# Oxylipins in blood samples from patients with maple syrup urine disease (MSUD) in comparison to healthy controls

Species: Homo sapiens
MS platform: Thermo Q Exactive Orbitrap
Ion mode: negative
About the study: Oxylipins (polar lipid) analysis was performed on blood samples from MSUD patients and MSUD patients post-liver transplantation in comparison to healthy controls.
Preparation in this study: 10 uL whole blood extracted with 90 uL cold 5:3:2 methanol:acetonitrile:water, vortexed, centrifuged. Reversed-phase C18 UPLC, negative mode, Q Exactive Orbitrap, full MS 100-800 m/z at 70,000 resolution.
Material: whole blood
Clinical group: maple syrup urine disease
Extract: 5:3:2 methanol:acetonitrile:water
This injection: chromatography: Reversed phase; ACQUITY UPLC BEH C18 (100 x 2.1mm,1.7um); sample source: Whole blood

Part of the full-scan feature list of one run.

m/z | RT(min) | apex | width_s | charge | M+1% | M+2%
139.061 | 1.74 | 8.2e4 | 28 | - | - | -
277.131 | 1.74 | 7.8e4 | 17 | - | - | -
248.115 | 1.74 | 7.8e4 | 12 | - | - | -
184.062 | 1.74 | 7.8e4 | 10 | - | - | -
149.082 | 1.74 | 6.3e4 | 3 | - | - | -
153.077 | 1.74 | 6.0e4 | 2 | - | - | -
133.051 | 1.75 | 4.1e5 | 29 | - | - | -
179.057 | 1.75 | 2.2e5 | 29 | - | - | -
176.046 | 1.75 | 1.2e5 | 23 | - | - | -
219.125 | 1.75 | 1.0e5 | 50 | - | - | -
121.059 | 1.75 | 9.6e4 | 53 | - | - | -
168.040 | 1.75 | 9.3e4 | 24 | - | - | -
214.073 | 1.75 | 8.4e4 | 23 | - | - | -
126.066 | 1.75 | 7.9e4 | 18 | - | - | -
232.084 | 1.75 | 7.5e4 | 17 | - | - | -
115.014 | 1.75 | 7.0e4 | 23 | - | - | -
173.046 | 1.75 | 1.3e5 | 24 | - | - | -
104.024 | 1.75 | 7.1e4 | 21 | - | - | -
242.105 | 1.75 | 7.0e4 | 11 | - | - | -
559.903 | 1.75 | 6.7e4 | 29 | - | - | -
594.877 | 1.75 | 6.0e4 | 4 | - | - | -
160.051 | 1.76 | 2.4e5 | 27 | - | - | -
102.018 | 1.76 | 6.8e4 | 12 | - | - | -
199.883 | 1.77 | 9.7e4 | 53 | - | - | -
366.877 | 1.77 | 7.9e4 | 15 | - | - | -
343.004 | 1.77 | 7.2e4 | 45 | - | - | -
116.931 | 1.77 | 5.9e4 | 3 | - | - | -
344.017 | 1.77 | 5.8e4 | 3 | - | - | -
191.947 | 1.77 | 7.1e4 | 53 | - | - | -
216.918 | 1.77 | 5.8e4 | 23 | - | - | -
159.938 | 1.78 | 7.4e4 | 7 | - | - | -
161.082 | 1.79 | 1.3e5 | 29 | - | - | -
124.058 | 1.79 | 6.4e4 | 16 | - | - | -
212.094 | 1.80 | 5.9e4 | 8 | - | - | -
171.067 | 1.81 | 3.4e5 | 29 | - | - | -
186.078 | 1.81 | 1.8e5 | 28 | - | - | -
228.089 | 1.81 | 9.1e4 | 26 | - | - | -
256.120 | 1.81 | 7.5e4 | 23 | - | - | -
258.136 | 1.81 | 6.9e4 | 13 | - | - | -
172.051 | 1.81 | 6.5e4 | 3 | - | - | -
203.057 | 1.81 | 6.3e4 | 4 | - | - | -
183.067 | 1.81 | 6.0e4 | 7 | - | - | -
216.853 | 1.81 | 4.8e4 | 3 | - | - | -
165.055 | 1.82 | 3.3e5 | 5 | - | - | -
207.125 | 1.82 | 8.2e4 | 8 | - | - | -
262.131 | 1.82 | 5.8e4 | 5 | - | - | -
136.893 | 1.83 | 1.1e5 | 43 | - | - | -
116.931 | 1.83 | 6.3e4 | 2 | - | - | -
175.072 | 1.83 | 5.3e4 | 2 | - | - | -
210.077 | 1.83 | 3.4e5 | 7 | - | - | -
375.120 | 1.83 | 1.8e5 | 4 | - | - | -
167.101 | 1.83 | 5.5e4 | 3 | - | - | -
236.093 | 1.85 | 5.8e4 | 3 | - | - | -
231.932 | 1.85 | 4.8e4 | 2 | - | - | -
211.097 | 1.86 | 1.3e5 | 4 | - | - | -
236.878 | 1.86 | 5.8e4 | 36 | - | - | -
147.920 | 1.86 | 2.0e5 | 107 | - | - | -
154.990 | 1.86 | 6.1e4 | 79 | - | - | -
277.070 | 1.86 | 5.4e4 | 2 | - | - | -
136.931 | 1.87 | 1.0e5 | 61 | - | - | -
354.921 | 1.87 | 5.6e4 | 12 | - | - | -
195.113 | 1.87 | 4.6e4 | 2 | - | - | -
385.169 | 1.88 | 3.9e5 | 5 | 1 | 21 | -
168.988 | 1.88 | 2.0e5 | 8 | - | - | -
148.918 | 1.88 | 1.7e5 | 139 | - | - | -
377.136 | 1.88 | 1.4e5 | 3 | - | - | -
118.965 | 1.88 | 1.0e5 | 59 | - | - | -
212.979 | 1.88 | 1.0e5 | 7 | - | - | -
116.931 | 1.88 | 8.3e4 | 16 | - | - | -
196.894 | 1.88 | 7.1e4 | 23 | - | - | -
174.886 | 1.88 | 6.6e4 | 30 | - | - | -
344.017 | 1.88 | 6.4e4 | 49 | - | - | -
165.018 | 1.88 | 6.2e4 | 34 | - | - | -
443.920 | 1.88 | 6.0e4 | 24 | - | - | -
137.891 | 1.88 | 4.8e4 | 6 | - | - | -
100.003 | 1.88 | 4.8e4 | 4 | - | - | -
196.885 | 1.89 | 2.0e5 | 127 | - | - | -
144.922 | 1.89 | 9.7e4 | 51 | - | - | -
116.923 | 1.89 | 7.7e4 | 11 | - | - | -
116.938 | 1.89 | 7.3e4 | 48 | - | - | -
182.899 | 1.89 | 5.6e4 | 23 | - | - | -
343.973 | 1.89 | 5.3e4 | 4 | - | - | -
275.152 | 1.89 | 4.9e4 | 6 | - | - | -
286.921 | 1.89 | 4.6e4 | 3 | - | - | -
127.872 | 1.90 | 5.3e4 | 3 | - | - | -
136.893 | 1.90 | 1.4e5 | 24 | - | - | -
159.938 | 1.90 | 6.8e4 | 16 | - | - | -
558.065 | 1.90 | 5.2e4 | 4 | - | - | -
206.967 | 1.90 | 5.1e4 | 101 | - | - | -
148.979 | 1.91 | 4.1e4 | 2 | - | - | -
177.040 | 1.92 | 8.5e4 | 101 | - | - | -
116.931 | 1.92 | 6.9e4 | 5 | - | - | -
198.885 | 1.92 | 4.9e4 | 11 | - | - | -
361.874 | 1.92 | 4.8e4 | 3 | - | - | -
225.113 | 1.92 | 4.3e4 | 4 | - | - | -
161.045 | 1.92 | 2.2e5 | 53 | - | - | -
261.135 | 1.92 | 1.6e5 | 7 | - | - | -
457.091 | 1.92 | 1.1e5 | 5 | - | - | -
443.078 | 1.92 | 1.0e5 | 5 | - | - | -
231.931 | 1.92 | 5.6e4 | 73 | - | - | -
369.022 | 1.92 | 5.4e4 | 68 | - | - | -
169.050 | 1.92 | 4.9e4 | 12 | - | - | -
427.100 | 1.92 | 4.7e4 | 2 | - | - | -
315.135 | 1.93 | 8.7e4 | 5 | - | - | -
207.051 | 1.93 | 1.5e5 | 32 | - | - | -
389.136 | 1.93 | 9.7e4 | 5 | - | - | -
594.877 | 1.93 | 6.3e4 | 15 | - | - | -
534.213 | 1.93 | 6.1e4 | 6 | - | - | -
270.078 | 1.93 | 4.8e4 | 2 | - | - | -
354.993 | 1.93 | 4.3e4 | 1 | - | - | -
202.090 | 1.94 | 1.7e5 | 4 | - | - | -
208.061 | 1.94 | 4.0e4 | 3 | - | - | -
139.907 | 1.94 | 9.0e4 | 45 | - | - | -
216.853 | 1.94 | 6.7e4 | 17 | - | - | -
198.074 | 1.94 | 6.3e4 | 22 | - | - | -
476.171 | 1.94 | 5.7e4 | 4 | - | - | -
229.012 | 1.95 | 5.7e4 | 4 | - | - | -
195.113 | 1.95 | 5.5e4 | 4 | - | - | -
648.199 | 1.95 | 5.3e4 | 5 | - | - | -
136.939 | 1.95 | 5.1e4 | 87 | - | - | -
376.044 | 1.95 | 4.9e4 | 88 | - | - | -
100.003 | 1.95 | 4.6e4 | 9 | - | - | -
165.836 | 1.96 | 1.1e5 | 14 | - | - | -
241.108 | 1.96 | 6.7e4 | 40 | - | - | -
184.915 | 1.96 | 5.4e4 | 107 | - | - | -
215.103 | 1.96 | 4.4e4 | 2 | - | - | -
168.066 | 1.96 | 4.0e4 | 2 | - | - | -
163.839 | 1.96 | 1.1e5 | 14 | - | - | -
558.065 | 1.96 | 5.7e4 | 5 | - | - | -
504.203 | 1.96 | 5.7e4 | 7 | - | - | -
248.140 | 1.96 | 4.7e4 | 3 | - | - | -
127.872 | 1.96 | 4.5e4 | 4 | - | - | -
317.115 | 1.97 | 2.4e5 | 6 | 1 | 20 | -
183.897 | 1.97 | 8.8e4 | 57 | - | - | -
129.018 | 1.97 | 7.2e4 | 116 | - | - | -
170.883 | 1.97 | 4.2e4 | 5 | - | - | -
148.949 | 1.97 | 1.8e5 | 116 | - | - | -
102.955 | 1.97 | 1.7e5 | 145 | - | - | -
469.140 | 1.97 | 1.1e5 | 6 | - | - | -
208.953 | 1.97 | 7.7e4 | 59 | - | - | -
160.039 | 1.97 | 7.6e4 | 8 | - | - | -
156.915 | 1.97 | 5.1e4 | 20 | - | - | -
120.953 | 1.97 | 5.0e4 | 13 | - | - | -
208.973 | 1.97 | 4.7e4 | 2 | - | - | -
222.933 | 1.98 | 5.8e4 | 74 | - | - | -
195.050 | 1.98 | 5.1e4 | 107 | - | - | -
343.973 | 1.98 | 4.2e4 | 1 | - | - | -
434.197 | 1.99 | 2.6e5 | 11 | - | - | -
232.998 | 1.99 | 4.4e4 | 96 | - | - | -
213.124 | 1.99 | 4.0e4 | 2 | - | - | -
210.950 | 1.99 | 3.9e4 | 4 | - | - | -
199.006 | 1.99 | 6.3e4 | 11 | - | - | -
463.942 | 1.99 | 5.5e4 | 5 | - | - | -
612.148 | 1.99 | 3.9e4 | 5 | - | - | -
114.055 | 2.00 | 6.1e4 | 26 | - | - | -
286.130 | 2.00 | 5.2e4 | 5 | - | - | -
229.012 | 2.00 | 4.6e4 | 26 | - | - | -
142.924 | 2.00 | 4.0e4 | 5 | - | - | -
202.108 | 2.00 | 5.8e4 | 19 | - | - | -
435.201 | 2.00 | 5.7e4 | 10 | - | - | -
254.140 | 2.00 | 4.9e4 | 2 | - | - | -
155.107 | 2.00 | 4.6e4 | 4 | - | - | -
132.029 | 2.00 | 4.6e4 | 45 | - | - | -
167.833 | 2.00 | 4.3e4 | 3 | - | - | -
257.103 | 2.01 | 3.1e5 | 8 | - | - | -
160.935 | 2.01 | 2.9e5 | 16 | - | - | -
261.914 | 2.01 | 1.1e5 | 51 | - | - | -
473.953 | 2.01 | 8.3e4 | 105 | - | - | -
154.897 | 2.01 | 8.3e4 | 59 | - | - | -
328.904 | 2.01 | 5.6e4 | 108 | - | - | -
152.977 | 2.01 | 5.3e4 | 73 | - | - | -
126.929 | 2.01 | 5.1e4 | 11 | - | - | -
196.097 | 2.01 | 4.9e4 | 4 | - | - | -
383.154 | 2.01 | 4.8e4 | 4 | - | - | -
450.192 | 2.01 | 4.5e4 | 4 | - | - | -
618.188 | 2.01 | 4.4e4 | 2 | - | - | -
307.907 | 2.01 | 4.4e4 | 93 | - | - | -
340.994 | 2.01 | 4.1e4 | 3 | - | - | -
193.926 | 2.02 | 4.3e5 | 125 | - | - | -
146.922 | 2.02 | 3.9e5 | 126 | - | - | -
192.928 | 2.02 | 3.5e5 | 143 | - | - | -
118.926 | 2.02 | 3.2e5 | 119 | - | - | -
228.088 | 2.02 | 1.5e5 | 5 | - | - | -
136.039 | 2.02 | 1.1e5 | 8 | - | - | -
272.089 | 2.02 | 9.2e4 | 17 | - | - | -
322.887 | 2.02 | 8.9e4 | 109 | - | - | -
180.859 | 2.02 | 6.2e4 | 12 | - | - | -
499.187 | 2.02 | 6.1e4 | 1 | - | - | -
160.961 | 2.02 | 6.1e4 | 79 | - | - | -
479.970 | 2.02 | 5.8e4 | 102 | - | - | -
133.013 | 2.02 | 5.2e4 | 3 | - | - | -
268.869 | 2.02 | 5.1e4 | 4 | - | - | -
236.948 | 2.02 | 5.1e4 | 64 | - | - | -
170.832 | 2.02 | 4.9e4 | 5 | - | - | -
247.014 | 2.02 | 4.4e4 | 15 | - | - | -
182.081 | 2.02 | 4.2e4 | 9 | - | - | -
137.891 | 2.02 | 4.1e4 | 4 | - | - | -
160.975 | 2.02 | 2.0e5 | 60 | - | - | -
343.973 | 2.02 | 5.0e4 | 61 | - | - | -
161.885 | 2.02 | 4.8e4 | 8 | - | - | -
132.065 | 2.03 | 5.0e4 | 2 | - | - | -
140.034 | 2.03 | 4.9e4 | 7 | - | - | -
166.086 | 2.03 | 3.9e4 | 4 | - | - | -
323.885 | 2.03 | 1.1e5 | 133 | - | - | -
260.916 | 2.03 | 8.6e4 | 113 | - | - | -
483.162 | 2.03 | 5.4e4 | 6 | - | - | -
177.859 | 2.03 | 4.0e4 | 3 | - | - | -
427.234 | 2.03 | 3.9e4 | 10 | - | - | -
617.738 | 2.04 | 1.5e5 | 2 | 2 | 73 | -
328.059 | 2.04 | 6.9e4 | 20 | - | - | -
217.017 | 2.04 | 4.2e4 | 5 | - | - | -
306.060 | 2.04 | 9.9e4 | 5 | - | - | -
462.172 | 2.04 | 7.0e4 | 7 | - | - | -
155.943 | 2.04 | 4.6e4 | 47 | - | - | -
306.910 | 2.05 | 4.4e4 | 93 | - | - | -
199.892 | 2.05 | 4.3e4 | 6 | - | - | -
133.017 | 2.05 | 4.0e4 | 9 | - | - | -
164.071 | 2.06 | 9.4e4 | 23 | - | - | -
343.140 | 2.06 | 1.8e5 | 8 | - | - | -
113.023 | 2.06 | 1.2e5 | 171 | - | - | -
194.923 | 2.06 | 1.2e5 | 130 | - | - | -
710.351 | 2.06 | 6.7e4 | 2 | - | - | -
127.075 | 2.06 | 6.2e4 | 37 | - | - | -
185.042 | 2.06 | 5.4e4 | 84 | - | - | -
200.880 | 2.06 | 4.9e4 | 79 | - | - | -
315.099 | 2.06 | 4.9e4 | 5 | - | - | -
147.957 | 2.06 | 4.8e4 | 4 | - | - | -
200.986 | 2.06 | 4.3e4 | 3 | - | - | -
135.029 | 2.06 | 4.1e4 | 5 | - | - | -
156.890 | 2.06 | 4.1e4 | 3 | - | - | -
225.069 | 2.07 | 2.8e5 | 5 | 2 | 24 | -
482.158 | 2.07 | 2.4e5 | 7 | - | - | -
166.923 | 2.07 | 1.9e5 | 137 | - | - | -
492.203 | 2.07 | 1.6e5 | 6 | 1 | 27 | -
246.886 | 2.07 | 8.0e4 | 98 | - | - | -
558.143 | 2.07 | 5.3e4 | 5 | - | - | -
130.982 | 2.07 | 3.2e5 | 162 | - | - | -
153.946 | 2.07 | 7.1e4 | 60 | - | - | -
463.943 | 2.07 | 5.0e4 | 12 | - | - | -
544.129 | 2.07 | 3.8e4 | 3 | - | - | -
209.079 | 2.08 | 2.0e5 | 6 | - | - | -
678.209 | 2.08 | 4.6e4 | 2 | - | - | -
153.091 | 2.08 | 4.4e4 | 13 | - | - | -
454.163 | 2.09 | 1.7e5 | 5 | - | - | -
476.208 | 2.09 | 1.3e5 | 9 | 1 | 32 | -
125.096 | 2.09 | 1.2e5 | 6 | - | - | -
359.990 | 2.09 | 8.7e4 | 89 | - | - | -
528.202 | 2.09 | 5.2e4 | 5 | - | - | -
369.983 | 2.09 | 3.8e4 | 5 | - | - | -
304.061 | 2.09 | 3.9e4 | 4 | - | - | -
516.202 | 2.10 | 2.2e5 | 8 | 1 | 27 | -
273.125 | 2.10 | 1.1e5 | 4 | - | - | -
419.147 | 2.10 | 9.5e4 | 4 | - | - | -
354.921 | 2.10 | 4.7e4 | 9 | - | - | -
297.135 | 2.10 | 1.5e5 | 7 | - | - | -
175.097 | 2.10 | 1.1e5 | 8 | - | - | -
174.055 | 2.10 | 9.5e4 | 5 | - | - | -
245.139 | 2.10 | 9.1e4 | 13 | - | - | -
130.065 | 2.10 | 7.0e4 | 5 | - | - | -
181.086 | 2.10 | 5.6e4 | 11 | - | - | -
242.044 | 2.10 | 4.4e4 | 1 | - | - | -
361.141 | 2.10 | 4.0e4 | 3 | - | - | -
474.192 | 2.11 | 2.2e5 | 7 | 1 | 25 | -
197.081 | 2.11 | 5.3e4 | 17 | - | - | -
488.208 | 2.11 | 4.4e4 | 4 | - | - | -
411.926 | 2.11 | 4.1e4 | 2 | - | - | -
548.229 | 2.12 | 7.2e4 | 6 | - | - | -
240.088 | 2.12 | 8.3e4 | 5 | - | - | -
345.156 | 2.13 | 7.3e4 | 8 | - | - | -
360.240 | 2.13 | 4.8e4 | 2 | - | - | -
200.092 | 2.14 | 2.8e5 | 9 | - | - | -
156.102 | 2.14 | 2.3e5 | 9 | - | - | -
160.975 | 2.14 | 1.9e5 | 1 | - | - | -
417.131 | 2.14 | 1.0e5 | 5 | - | - | -
582.270 | 2.14 | 9.1e4 | 11 | - | - | -
184.061 | 2.14 | 4.0e4 | 3 | - | - | -
145.050 | 2.14 | 1.2e5 | 153 | - | - | -
608.310 | 2.14 | 6.8e4 | 2 | - | - | -
227.092 | 2.14 | 5.6e4 | 21 | - | - | -
163.039 | 2.14 | 4.4e4 | 9 | - | - | -
206.955 | 2.14 | 4.2e4 | 6 | - | - | -
194.045 | 2.15 | 2.1e5 | 3 | - | - | -
165.040 | 2.15 | 1.8e5 | 4 | - | - | -
216.124 | 2.15 | 1.0e5 | 10 | - | - | -
560.182 | 2.15 | 8.0e4 | 4 | - | - | -
269.151 | 2.15 | 6.3e4 | 6 | - | - | -
383.208 | 2.15 | 6.3e4 | 44 | - | - | -
259.119 | 2.15 | 5.6e4 | 19 | - | - | -
149.008 | 2.15 | 4.4e4 | 3 | - | - | -
562.244 | 2.15 | 4.2e4 | 4 | - | - | -
211.046 | 2.15 | 2.6e5 | 3 | - | - | -
361.971 | 2.15 | 7.2e4 | 3 | - | - | -
165.091 | 2.15 | 5.3e4 | 4 | - | - | -
693.869 | 2.16 | 3.4e5 | 2 | 2 | 68 | -
160.975 | 2.16 | 1.8e5 | 1 | - | - | -
183.102 | 2.16 | 1.8e5 | 9 | - | - | -
483.912 | 2.16 | 1.1e5 | 4 | - | - | -
524.300 | 2.16 | 9.4e4 | 33 | - | - | -
222.077 | 2.16 | 6.9e4 | 3 | - | - | -
234.077 | 2.16 | 6.3e4 | 8 | - | - | -
423.203 | 2.16 | 4.5e4 | 15 | - | - | -
579.028 | 2.16 | 4.0e4 | 4 | - | - | -
375.167 | 2.16 | 6.9e4 | 4 | - | - | -
608.249 | 2.16 | 4.5e4 | 8 | - | - | -
120.953 | 2.16 | 4.3e4 | 85 | - | - | -
353.841 | 2.16 | 4.0e4 | 3 | - | - | -
541.266 | 2.17 | 3.4e5 | 4 | 1 | 32 | -
238.077 | 2.17 | 2.1e5 | 6 | 2 | 30 | -
319.192 | 2.17 | 6.3e4 | 4 | - | - | -
182.988 | 2.17 | 6.0e4 | 10 | - | - | -
403.089 | 2.17 | 5.5e4 | 2 | - | - | -
602.194 | 2.17 | 5.2e4 | 3 | - | - | -
179.034 | 2.17 | 5.0e4 | 9 | - | - | -
678.210 | 2.17 | 4.9e4 | 3 | - | - | -
190.087 | 2.17 | 4.5e4 | 6 | - | - | -
216.919 | 2.17 | 4.1e4 | 4 | - | - | -
164.034 | 2.17 | 4.0e4 | 40 | - | - | -
381.107 | 2.18 | 2.7e5 | 3 | 1 | 17 | -
375.120 | 2.18 | 7.4e4 | 29 | - | - | -
371.079 | 2.18 | 6.1e4 | 1 | - | - | -
500.208 | 2.18 | 5.5e4 | 5 | - | - | -
443.078 | 2.18 | 5.3e4 | 1 | - | - | -
488.208 | 2.18 | 4.6e4 | 5 | - | - | -
662.214 | 2.18 | 4.1e4 | 3 | - | - | -
399.118 | 2.18 | 9.0e4 | 5 | - | - | -
329.115 | 2.20 | 2.1e5 | 5 | 1 | 23 | -
377.136 | 2.20 | 1.9e5 | 3 | 1 | 16 | -
496.174 | 2.20 | 9.8e4 | 16 | - | - | -
453.213 | 2.20 | 5.4e4 | 11 | - | - | -
301.166 | 2.20 | 4.2e4 | 5 | - | - | -
271.119 | 2.20 | 4.1e4 | 8 | - | - | -
632.247 | 2.20 | 3.9e4 | 3 | - | - | -
335.650 | 2.20 | 1.3e5 | 4 | 2 | 33 | -
610.191 | 2.20 | 7.7e4 | 10 | - | - | -
560.226 | 2.20 | 4.9e4 | 9 | - | - | -
212.979 | 2.20 | 4.8e4 | 22 | - | - | -
149.044 | 2.20 | 4.2e4 | 13 | - | - | -
401.219 | 2.20 | 3.9e4 | 5 | - | - | -
387.185 | 2.21 | 4.1e5 | 4 | 1 | 23 | -
155.070 | 2.21 | 6.7e4 | 58 | - | - | -
275.150 | 2.21 | 4.8e4 | 4 | - | - | -
321.086 | 2.21 | 4.6e4 | 5 | - | - | -
151.988 | 2.21 | 4.2e4 | 14 | - | - | -
138.018 | 2.21 | 1.7e5 | 11 | - | - | -
574.241 | 2.21 | 1.3e5 | 4 | - | - | -
411.118 | 2.21 | 9.1e4 | 4 | - | - | -
502.187 | 2.21 | 5.8e4 | 5 | - | - | -
177.055 | 2.21 | 5.5e4 | 6 | - | - | -
259.014 | 2.21 | 4.8e4 | 41 | - | - | -
214.145 | 2.22 | 2.1e5 | 4 | - | - | -
299.104 | 2.22 | 9.8e4 | 4 | - | - | -
135.044 | 2.22 | 8.8e4 | 101 | - | - | -
590.274 | 2.22 | 5.7e4 | 17 | - | - | -
113.059 | 2.22 | 4.5e4 | 81 | - | - | -
174.963 | 2.22 | 3.9e4 | 7 | - | - | -
372.902 | 2.22 | 3.9e4 | 7 | - | - | -
199.097 | 2.23 | 1.4e5 | 20 | - | - | -
149.060 | 2.23 | 6.4e4 | 3 | - | - | -
425.219 | 2.23 | 6.3e4 | 17 | - | - | -
353.112 | 2.23 | 5.8e4 | 6 | - | - | -
385.170 | 2.23 | 1.3e5 | 6 | - | - | -
225.059 | 2.23 | 1.2e5 | 28 | - | - | -
150.946 | 2.23 | 8.5e4 | 119 | - | - | -
168.029 | 2.23 | 5.6e4 | 4 | - | - | -
580.254 | 2.23 | 5.6e4 | 14 | - | - | -
473.651 | 2.23 | 5.1e4 | 11 | - | - | -
539.250 | 2.24 | 3.0e5 | 4 | 1 | 33 | -
224.563 | 2.24 | 2.8e5 | 35 | - | - | -
213.022 | 2.24 | 2.0e5 | 7 | - | - | -
437.150 | 2.24 | 4.8e4 | 3 | - | - | -
588.259 | 2.24 | 4.7e4 | 11 | - | - | -
510.189 | 2.24 | 3.9e4 | 3 | - | - | -
223.028 | 2.24 | 2.3e5 | 4 | - | - | -
241.039 | 2.24 | 5.8e4 | 2 | - | - | -
155.107 | 2.24 | 5.5e4 | 18 | - | - | -
184.061 | 2.24 | 4.4e4 | 32 | - | - | -
170.045 | 2.24 | 4.4e4 | 29 | - | - | -
283.119 | 2.24 | 4.3e4 | 5 | - | - | -
189.113 | 2.25 | 2.7e5 | 5 | - | - | -
532.234 | 2.25 | 1.8e5 | 5 | 1 | 34 | -
268.083 | 2.25 | 1.2e5 | 3 | - | - | -
246.038 | 2.25 | 1.1e5 | 9 | - | - | -
308.009 | 2.25 | 6.5e4 | 10 | - | - | -
187.087 | 2.25 | 4.8e4 | 4 | - | - | -
554.217 | 2.25 | 4.1e4 | 3 | - | - | -
527.250 | 2.25 | 4.1e4 | 3 | - | - | -
236.009 | 2.26 | 5.7e4 | 9 | - | - | -
403.089 | 2.26 | 6.4e4 | 3 | - | - | -
381.107 | 2.27 | 3.0e5 | 4 | 1 | 19 | -
435.200 | 2.27 | 1.0e5 | 5 | - | - | -
335.102 | 2.27 | 6.6e4 | 3 | - | - | -
492.178 | 2.27 | 6.2e4 | 4 | - | - | -
371.078 | 2.27 | 6.2e4 | 3 | - | - | -
409.224 | 2.27 | 1.3e5 | 18 | - | - | -
566.274 | 2.27 | 7.3e4 | 10 | - | - | -
548.229 | 2.27 | 5.0e4 | 7 | - | - | -
247.013 | 2.27 | 4.9e4 | 51 | - | - | -
197.093 | 2.27 | 3.9e4 | 9 | - | - | -
530.218 | 2.28 | 1.3e5 | 5 | - | - | -
377.921 | 2.28 | 2.4e5 | 80 | - | - | -
